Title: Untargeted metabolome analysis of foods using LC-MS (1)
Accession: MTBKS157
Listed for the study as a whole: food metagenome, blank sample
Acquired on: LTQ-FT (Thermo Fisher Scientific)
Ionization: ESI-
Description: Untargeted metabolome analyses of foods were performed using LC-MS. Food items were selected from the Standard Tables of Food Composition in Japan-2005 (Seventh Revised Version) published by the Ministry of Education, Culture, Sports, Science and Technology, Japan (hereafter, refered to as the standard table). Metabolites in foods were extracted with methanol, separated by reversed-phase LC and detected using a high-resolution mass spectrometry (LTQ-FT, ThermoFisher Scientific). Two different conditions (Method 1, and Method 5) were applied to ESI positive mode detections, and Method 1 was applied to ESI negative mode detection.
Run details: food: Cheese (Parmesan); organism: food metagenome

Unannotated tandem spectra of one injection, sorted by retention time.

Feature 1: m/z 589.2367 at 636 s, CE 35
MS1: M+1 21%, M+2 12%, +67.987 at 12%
[
259.090 / 20
275.115 / 227
359.254 / 132
373.174 / 32
374.294 / 47
375.236 / 1000
475.441 / 23
543.226 / 22
]

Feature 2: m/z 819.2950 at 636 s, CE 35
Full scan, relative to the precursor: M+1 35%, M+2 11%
[
275.128 / 44
375.321 / 52
489.253 / 44
505.197 / 307
589.303 / 105
605.265 / 1000
]

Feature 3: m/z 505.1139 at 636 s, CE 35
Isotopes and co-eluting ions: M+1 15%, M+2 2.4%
[
174.916 / 42
229.033 / 27
275.151 / 1000
289.047 / 22
375.294 / 278
]

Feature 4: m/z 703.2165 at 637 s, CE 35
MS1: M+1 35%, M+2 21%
[
275.178 / 58
389.146 / 164
473.236 / 24
489.241 / 1000
589.423 / 26
635.112 / 74
]

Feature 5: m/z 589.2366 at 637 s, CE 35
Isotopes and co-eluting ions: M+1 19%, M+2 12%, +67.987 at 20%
[
275.077 / 227
359.337 / 122
375.200 / 1000
475.381 / 26
]

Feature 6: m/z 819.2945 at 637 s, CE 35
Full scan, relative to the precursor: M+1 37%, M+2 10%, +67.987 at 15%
[
275.125 / 48
375.224 / 52
489.259 / 41
505.236 / 307
589.270 / 96
605.265 / 1000
705.451 / 23
]

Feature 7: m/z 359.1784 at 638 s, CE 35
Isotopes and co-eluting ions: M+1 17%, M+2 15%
[
145.135 / 152
240.078 / 56
294.196 / 22
296.311 / 101
313.234 / 1000
314.246 / 24
331.161 / 236
]

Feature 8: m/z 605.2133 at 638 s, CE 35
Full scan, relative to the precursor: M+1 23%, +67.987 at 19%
[
275.116 / 227
375.245 / 1000
389.103 / 170
390.153 / 131
391.164 / 82
475.428 / 81
]

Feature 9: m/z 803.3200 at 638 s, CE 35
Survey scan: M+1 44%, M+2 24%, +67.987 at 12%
[
275.107 / 69
375.376 / 64
473.224 / 23
489.249 / 285
573.339 / 59
589.319 / 1000
735.226 / 160
757.522 / 21
]

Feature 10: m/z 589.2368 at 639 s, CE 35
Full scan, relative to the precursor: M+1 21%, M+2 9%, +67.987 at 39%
[
259.185 / 23
275.045 / 236
359.242 / 111
375.197 / 1000
475.439 / 27
]

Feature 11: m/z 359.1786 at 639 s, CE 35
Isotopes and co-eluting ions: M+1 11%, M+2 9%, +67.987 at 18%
[
145.095 / 140
240.114 / 58
296.124 / 100
313.225 / 1000
314.229 / 25
331.202 / 230
]

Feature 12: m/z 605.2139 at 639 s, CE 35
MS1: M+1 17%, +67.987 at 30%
[
275.161 / 216
375.227 / 1000
389.068 / 122
390.061 / 104
391.085 / 54
475.382 / 85
]

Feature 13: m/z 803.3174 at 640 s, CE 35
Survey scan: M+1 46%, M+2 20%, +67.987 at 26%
[
275.277 / 58
375.373 / 43
489.127 / 237
573.201 / 21
589.284 / 1000
735.073 / 182
]

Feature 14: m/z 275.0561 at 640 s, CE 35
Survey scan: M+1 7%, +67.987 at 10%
[
145.114 / 167
155.924 / 220
173.875 / 46
182.987 / 41
211.922 / 64
225.114 / 111
227.030 / 189
229.047 / 1000
230.075 / 24
247.042 / 240
]

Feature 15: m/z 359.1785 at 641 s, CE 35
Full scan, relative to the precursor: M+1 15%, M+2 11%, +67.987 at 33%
[
145.018 / 145
213.124 / 25
240.110 / 57
279.151 / 26
296.179 / 93
313.247 / 1000
314.209 / 21
331.103 / 229
]

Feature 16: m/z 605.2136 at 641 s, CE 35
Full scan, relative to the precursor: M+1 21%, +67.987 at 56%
[
275.146 / 208
375.228 / 1000
389.078 / 105
390.090 / 83
391.133 / 59
475.323 / 86
]

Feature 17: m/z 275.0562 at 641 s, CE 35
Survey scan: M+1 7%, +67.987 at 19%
[
145.064 / 185
155.974 / 226
174.030 / 55
183.082 / 45
211.980 / 52
225.046 / 98
227.113 / 176
229.040 / 1000
242.973 / 20
247.081 / 234
]

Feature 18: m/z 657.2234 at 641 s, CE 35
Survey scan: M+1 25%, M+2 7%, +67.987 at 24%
[
375.269 / 35
443.220 / 22
489.249 / 217
589.329 / 1000
610.517 / 24
]

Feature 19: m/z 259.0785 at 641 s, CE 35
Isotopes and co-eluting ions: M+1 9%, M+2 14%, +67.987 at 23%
[
145.128 / 21
196.056 / 56
213.087 / 1000
231.025 / 192
241.152 / 33
]

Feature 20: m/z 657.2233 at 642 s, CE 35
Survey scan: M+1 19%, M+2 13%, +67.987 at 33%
[
375.238 / 46
489.221 / 213
589.284 / 1000
]

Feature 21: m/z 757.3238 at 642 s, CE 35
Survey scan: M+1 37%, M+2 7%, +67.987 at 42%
[
375.251 / 41
475.380 / 24
589.352 / 328
689.379 / 1000
]

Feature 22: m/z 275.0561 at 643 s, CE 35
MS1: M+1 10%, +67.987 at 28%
[
145.043 / 159
155.975 / 244
173.862 / 59
182.970 / 54
212.015 / 37
225.047 / 99
227.023 / 154
229.034 / 1000
247.071 / 181
]

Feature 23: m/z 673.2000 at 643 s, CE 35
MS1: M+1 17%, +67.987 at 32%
[
359.241 / 174
459.398 / 200
505.255 / 157
605.238 / 1000
]

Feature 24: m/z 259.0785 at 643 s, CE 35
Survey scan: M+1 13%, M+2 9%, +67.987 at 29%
[
145.107 / 25
195.989 / 52
213.045 / 1000
231.000 / 192
241.208 / 34
]

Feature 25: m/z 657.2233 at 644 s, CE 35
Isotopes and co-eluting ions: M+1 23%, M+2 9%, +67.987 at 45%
[
375.337 / 31
489.204 / 170
589.278 / 1000
]

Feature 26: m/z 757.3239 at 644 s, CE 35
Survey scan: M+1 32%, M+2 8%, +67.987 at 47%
[
375.353 / 45
475.393 / 43
589.144 / 309
610.807 / 21
689.338 / 1000
689.953 / 26
711.731 / 55
721.174 / 26
722.148 / 67
740.298 / 84
]

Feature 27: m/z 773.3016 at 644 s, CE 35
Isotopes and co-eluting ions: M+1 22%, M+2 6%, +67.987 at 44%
[
459.345 / 1000
604.710 / 22
605.316 / 202
666.735 / 49
674.230 / 42
705.261 / 824
709.251 / 27
755.906 / 47
]

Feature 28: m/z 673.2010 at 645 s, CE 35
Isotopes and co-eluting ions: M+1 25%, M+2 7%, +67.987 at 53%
[
289.197 / 22
313.256 / 27
359.324 / 377
459.446 / 351
505.217 / 199
605.236 / 1000
]

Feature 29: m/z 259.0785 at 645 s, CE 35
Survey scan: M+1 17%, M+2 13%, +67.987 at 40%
[
145.132 / 24
196.016 / 44
213.033 / 1000
230.983 / 201
241.104 / 39
]

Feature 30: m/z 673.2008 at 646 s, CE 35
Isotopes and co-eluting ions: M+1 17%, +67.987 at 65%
[
359.248 / 86
459.484 / 107
505.181 / 151
605.233 / 1000
]
